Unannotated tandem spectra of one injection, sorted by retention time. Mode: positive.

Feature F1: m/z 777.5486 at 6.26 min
+++ (over 50%): 777.5383
++ (15 to 50%): 502.3165 737.4599
+ (up to 15%): 184.0726 223.0635 478.3234 478.3382 490.2943 502.3466 637.4150 649.4267 758.5668 759.5493 760.5851 775.0833

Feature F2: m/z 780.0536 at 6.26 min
+++ (over 50%): 758.5637 759.5688
++ (15 to 50%): 184.0724 760.5759
+ (up to 15%): 185.0746

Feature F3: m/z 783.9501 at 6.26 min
+++ (over 50%): 184.0727
++ (15 to 50%): 185.0752
+ (up to 15%): 124.9995 781.0513

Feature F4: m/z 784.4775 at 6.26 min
+++ (over 50%): 184.0730
++ (15 to 50%): 185.0754
+ (up to 15%): 186.0768

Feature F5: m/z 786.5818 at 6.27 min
+++ (over 50%): 786.5814
++ (15 to 50%): 184.0718
+ (up to 15%): 185.0760 186.0757

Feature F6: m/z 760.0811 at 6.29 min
+++ (over 50%): 184.0734
++ (15 to 50%): 185.0760
+ (up to 15%): 125.0003 757.1278

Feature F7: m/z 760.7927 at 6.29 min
+++ (over 50%): 184.0732 185.0760
++ (15 to 50%): 186.0776
+ (up to 15%): 125.0003 758.1276

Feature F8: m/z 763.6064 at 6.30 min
+++ (over 50%): 184.0746 186.0774
++ (15 to 50%): 185.0748 187.0809 623.5054 760.5647
+ (up to 15%): 188.0819 579.5202

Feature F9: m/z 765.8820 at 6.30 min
+++ (over 50%): 624.5040
++ (15 to 50%): 580.5348
+ (up to 15%): 623.4995

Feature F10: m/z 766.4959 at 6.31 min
+++ (over 50%): 625.5070
++ (15 to 50%): 581.5424 624.5033 758.5680
+ (up to 15%): 184.0738 580.5319 623.4980

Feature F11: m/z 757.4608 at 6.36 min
+++ (over 50%): 184.0734
+ (up to 15%): 185.0763

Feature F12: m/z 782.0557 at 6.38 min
+++ (over 50%): 184.0730
++ (15 to 50%): 759.5792 760.5666
+ (up to 15%): 185.0774 598.4819 758.5560 761.5759

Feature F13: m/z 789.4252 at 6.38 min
+++ (over 50%): 758.5677 759.5740 784.5789 785.5824
++ (15 to 50%): 184.0736 185.0771
+ (up to 15%): 186.0789 188.0857 775.6033

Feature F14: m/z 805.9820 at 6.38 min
+++ (over 50%): 784.5807 785.5861
++ (15 to 50%): 184.0733

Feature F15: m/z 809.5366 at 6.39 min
+++ (over 50%): 184.0731
++ (15 to 50%): 185.0760
+ (up to 15%): 806.9846

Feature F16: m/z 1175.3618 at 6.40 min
+++ (over 50%): 784.5765
++ (15 to 50%): 746.5657 758.5649 782.5665 785.5837 808.5807
+ (up to 15%): 184.0720 747.5702 748.5737 786.5898

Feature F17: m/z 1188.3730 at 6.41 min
+++ (over 50%): 784.5814
++ (15 to 50%): 808.5814
+ (up to 15%): 184.0739 785.5847 806.5597 807.5671 1188.3558

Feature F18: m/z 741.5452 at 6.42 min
+++ (over 50%): 600.5043
+ (up to 15%): 313.2736 314.2775 599.5005

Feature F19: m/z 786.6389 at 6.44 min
+++ (over 50%): 184.0736
++ (15 to 50%): 185.0765 186.0780
+ (up to 15%): 124.9999 784.0607

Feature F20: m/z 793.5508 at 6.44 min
+++ (over 50%): 784.5813
++ (15 to 50%): 184.0735 785.5859

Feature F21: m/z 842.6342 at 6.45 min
+++ (over 50%): 784.5821
++ (15 to 50%): 184.0741 842.6245

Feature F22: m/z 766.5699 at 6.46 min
+++ (over 50%): 625.5170 766.5630
++ (15 to 50%): 184.0732
+ (up to 15%): 339.2895

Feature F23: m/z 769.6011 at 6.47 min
+++ (over 50%): 580.5369
++ (15 to 50%): 184.0721 579.5347 628.5262
+ (up to 15%): 185.0774 626.5206 627.5309 752.5460

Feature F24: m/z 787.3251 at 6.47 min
+++ (over 50%): 184.0727
++ (15 to 50%): 185.0761 772.5813 784.5829
+ (up to 15%): 124.9993 186.0771

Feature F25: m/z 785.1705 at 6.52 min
+++ (over 50%): 184.0725
+ (up to 15%): 124.9995 782.0591

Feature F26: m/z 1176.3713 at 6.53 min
+++ (over 50%): 784.5800
++ (15 to 50%): 766.5672 767.5746 785.5825 808.5788
+ (up to 15%): 184.0717 734.5634 735.5620 742.5736 758.5578 768.5676 772.5795 796.5881 809.5824 810.5935

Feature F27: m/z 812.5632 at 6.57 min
+++ (over 50%): 184.0728
++ (15 to 50%): 185.0758
+ (up to 15%): 186.0770 627.5329 796.5765 810.5948

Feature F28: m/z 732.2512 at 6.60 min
+++ (over 50%): 184.0732

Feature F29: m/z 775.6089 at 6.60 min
+++ (over 50%): 184.0731 760.5804 772.5822
++ (15 to 50%): 185.0762 186.0770 761.5851 773.5868
+ (up to 15%): 385.2772 386.2765 634.5279

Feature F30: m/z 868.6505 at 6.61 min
+++ (over 50%): 810.5958
++ (15 to 50%): 868.6454
+ (up to 15%): 184.0733

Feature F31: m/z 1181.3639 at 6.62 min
+++ (over 50%): 760.5802 784.5814 810.5956
++ (15 to 50%): 184.0727 734.5723 768.5828 792.5826 808.5805 1181.3544
+ (up to 15%): 744.5818 757.6183 758.5685 761.5876 769.5929 770.5844 772.5806 782.5643 783.5623 785.5812 786.5974 794.5806 796.5918 811.5911 818.6085

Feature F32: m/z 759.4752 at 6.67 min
+++ (over 50%): 184.0719
++ (15 to 50%): 185.0746
+ (up to 15%): 757.6062

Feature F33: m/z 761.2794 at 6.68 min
+++ (over 50%): 184.0731
+ (up to 15%): 86.0978 125.0000 185.0754 758.1414

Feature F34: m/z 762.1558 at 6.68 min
+++ (over 50%): 184.0729
++ (15 to 50%): 185.0757
+ (up to 15%): 124.9996 759.1370

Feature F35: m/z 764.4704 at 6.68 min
+++ (over 50%): 184.0730
++ (15 to 50%): 185.0767 186.0782
+ (up to 15%): 125.0006 187.0792 579.5270 761.5834 762.1480 762.5795

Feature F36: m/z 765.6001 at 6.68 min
+++ (over 50%): 184.0729 185.0766 186.0773 580.5436
++ (15 to 50%): 187.0805
+ (up to 15%): 188.0820 579.5281 761.6124

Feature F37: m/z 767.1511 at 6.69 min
+++ (over 50%): 625.5170
++ (15 to 50%): 184.0726
+ (up to 15%): 341.3046 626.5162

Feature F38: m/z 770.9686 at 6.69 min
+++ (over 50%): 184.0730 761.5852 762.5891
++ (15 to 50%): 760.5815 763.5936
+ (up to 15%): 185.0757

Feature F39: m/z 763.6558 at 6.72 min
+++ (over 50%): 184.0729
++ (15 to 50%): 185.0757 186.0774
+ (up to 15%): 761.1335

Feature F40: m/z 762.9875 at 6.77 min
+++ (over 50%): 184.0732
++ (15 to 50%): 185.0761
+ (up to 15%): 186.0773

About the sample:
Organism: Homo sapiens
Time: visit 3
Material: plasma
Clinical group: metabolic syndrome
Title: Metabolomics Workbench ST000663 - GNPS - Metabolic Syndrome Plasma Lipidomics
Tags: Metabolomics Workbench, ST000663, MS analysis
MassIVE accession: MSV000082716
